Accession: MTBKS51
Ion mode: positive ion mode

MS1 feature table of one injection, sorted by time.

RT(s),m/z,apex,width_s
935,589.521,9.1e1,10
935,451.374,7.3e1,8
935,512.396,7.1e1,4
935,447.354,6.3e1,3
935,354.285,4.5e1,5
935,273.161,4.5e1,11
935,165.988,4.4e1,11
935,452.391,1.3e2,4
935,380.317,6.6e1,18
935,145.954,6.2e1,13
935,514.505,5.6e1,7
935,647.590,5.5e1,4
935,513.398,5.3e1,6
935,426.393,4.2e1,4
936,557.449,7.3e1,6
936,469.434,5.8e1,6
936,500.489,5.5e1,7
936,637.624,5.3e1,4
936,256.911,3.4e1,10
936,610.598,9.5e1,27
936,517.429,8.0e1,8
936,461.362,6.2e1,10
936,664.646,5.6e1,4
936,363.267,5.0e1,6
936,471.447,3.8e1,5
936,598.613,3.5e1,6
937,495.453,1.2e2,25
937,366.306,8.0e1,34
937,607.561,8.0e1,2
937,597.585,6.0e1,14
937,556.550,5.4e1,3
937,582.461,5.3e1,8
937,472.467,5.1e1,5
937,623.601,4.9e1,4
937,397.326,4.8e1,11
937,678.221,4.3e1,18
937,101.009,3.7e1,8
937,606.570,1.3e2,20
937,656.549,8.4e1,8
937,366.311,7.8e1,9
